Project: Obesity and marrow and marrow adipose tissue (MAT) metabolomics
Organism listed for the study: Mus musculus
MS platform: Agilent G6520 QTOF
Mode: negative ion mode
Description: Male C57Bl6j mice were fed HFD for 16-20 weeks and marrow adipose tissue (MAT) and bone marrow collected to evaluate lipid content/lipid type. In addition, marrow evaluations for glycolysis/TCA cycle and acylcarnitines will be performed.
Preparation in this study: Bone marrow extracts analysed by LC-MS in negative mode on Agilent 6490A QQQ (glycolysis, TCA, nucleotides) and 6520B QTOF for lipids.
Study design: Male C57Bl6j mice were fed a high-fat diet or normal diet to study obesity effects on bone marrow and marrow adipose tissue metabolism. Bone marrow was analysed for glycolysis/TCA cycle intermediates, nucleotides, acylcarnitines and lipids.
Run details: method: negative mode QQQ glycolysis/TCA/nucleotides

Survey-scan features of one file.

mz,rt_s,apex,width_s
325.022,1240,5.2e3,46
462.272,1242,2.9e3,247
327.020,1245,2.5e3,46
515.288,1245,2.1e3,82
463.270,1249,4.0e3,372
461.272,1258,9.0e3,417
335.905,1258,2.3e3,45
311.910,1260,2.3e3,48
407.283,1261,3.2e3,241
345.092,1266,3.0e3,46
160.844,1271,5.2e4,4
197.810,1271,2.0e4,6
164.837,1271,1.7e4,4
195.813,1271,1.5e4,6
187.044,1271,9.2e3,3
199.807,1271,8.6e3,7
255.825,1271,5.0e3,9
219.847,1271,3.2e3,8
128.037,1271,3.1e3,4
158.848,1271,2.8e3,5
297.826,1271,2.6e3,18
201.804,1271,2.5e3,4
299.822,1271,2.3e3,7
257.821,1272,4.6e3,9
166.977,1276,2.3e4,8
244.955,1276,1.5e4,9
322.933,1276,1.1e4,7
78.960,1276,8.6e3,9
226.944,1276,8.6e3,9
156.940,1276,4.3e3,9
334.960,1276,2.3e3,8
148.966,1277,5.4e3,8
400.910,1277,4.3e3,7
853.058,1285,3.2e3,8
483.984,1285,2.3e3,10
426.026,1286,1.8e5,9
504.004,1286,1.1e4,9
448.008,1286,6.6e3,10
485.988,1287,2.3e3,10
160.844,1295,1.1e4,8
162.840,1296,9.4e3,8
164.838,1296,2.8e3,9
345.093,1296,2.5e3,19
289.913,1299,2.1e3,34
743.058,1303,4.2e3,9
850.132,1310,2.9e3,14
338.992,1312,4.0e4,9
345.012,1312,7.9e3,10
398.958,1312,3.0e3,9
360.974,1314,3.2e3,10
808.125,1321,3.3e5,9
830.106,1321,2.1e4,10
433.543,1321,1.5e4,10
414.550,1321,5.1e3,10
850.085,1321,3.9e3,10
403.559,1322,1.2e5,9
832.075,1322,1.6e4,10
472.531,1322,4.5e3,10
511.521,1322,3.1e3,9
846.077,1322,2.5e3,12
344.000,1323,2.3e3,40
776.115,1330,6.6e3,11
387.554,1331,5.5e3,10
519.998,1333,6.9e3,10
442.021,1335,1.1e5,10
464.003,1335,5.9e3,10
766.112,1335,5.9e3,17
382.553,1335,2.7e3,23
197.809,1342,2.6e3,94
345.092,1345,2.3e3,76
162.840,1347,2.6e3,93
744.088,1352,1.9e4,10
371.541,1353,9.6e3,9
766.083,1354,2.6e3,6
325.021,1359,3.9e3,84
426.025,1369,1.2e4,11
426.024,1370,1.3e4,7
160.843,1371,2.9e3,96
406.545,1377,2.3e3,8
292.894,1401,6.2e3,514
311.910,1412,2.8e3,359
505.991,1424,6.6e4,12
527.972,1424,6.1e3,12
547.948,1424,2.9e3,11
426.026,1425,3.6e3,13
249.037,1468,2.2e3,9
543.968,1471,3.9e3,13
442.019,1471,2.4e3,14
521.987,1472,4.0e4,12
396.868,1487,5.5e3,275
258.923,1489,9.4e3,595
249.034,1496,2.5e3,102
330.922,1497,3.8e3,292
335.905,1497,3.7e3,260
336.901,1513,1.1e4,294
257.927,1518,2.7e3,537
314.908,1519,3.2e3,424
370.871,1525,2.6e3,438
474.846,1549,2.4e3,198
313.910,1549,2.3e3,304
337.901,1555,3.4e3,276
338.899,1556,2.4e3,292
154.949,1566,1.2e4,529
249.032,1596,2.6e3,8
172.959,1600,2.7e4,574
173.959,1605,3.6e3,524
504.295,1616,2.3e3,33
280.985,1619,2.5e3,68
407.283,1620,4.6e3,81
230.988,1620,2.8e3,162
489.281,1622,6.4e3,132
462.273,1622,3.1e3,96
473.272,1622,2.2e3,92
330.979,1623,4.2e3,25
515.287,1624,2.7e3,103
529.294,1624,2.4e3,140
461.272,1625,1.0e4,97
380.979,1625,6.0e3,21
444.975,1625,3.3e3,15
444.244,1625,3.0e3,122
530.321,1625,2.4e3,63
487.286,1626,1.2e4,119
248.974,1627,7.1e4,31
433.299,1627,6.3e3,80
470.259,1627,2.7e3,222
463.270,1628,4.5e3,99
430.976,1629,4.2e3,15
249.977,1630,2.3e3,29
513.299,1631,2.6e3,141
421.229,1636,8.7e3,14
265.150,1637,4.2e3,14
227.203,1637,2.2e3,19
503.279,1639,4.7e3,161
635.360,1639,2.2e3,150
241.218,1639,2.1e3,12
297.155,1641,3.0e3,18
504.300,1641,2.3e3,46
256.238,1643,3.2e3,17
293.181,1643,2.6e3,13
311.170,1644,7.6e3,12
501.269,1646,2.7e3,192
325.186,1647,5.7e3,13
585.346,1647,2.6e3,16
504.294,1649,2.3e3,69
621.324,1650,2.8e3,16
249.035,1651,4.7e3,22
330.975,1672,2.3e3,5
327.020,1676,3.1e3,197
330.978,1687,2.3e3,47
330.922,1692,3.1e3,247
230.989,1725,2.3e3,13
311.910,1735,2.1e3,342
330.979,1741,2.3e3,11
339.036,1758,2.9e3,255
330.977,1783,2.6e3,89
327.020,1817,2.8e3,79
327.023,1875,2.2e3,9
249.977,1894,2.2e3,134
339.036,1932,2.6e3,164
249.976,1936,2.2e3,16
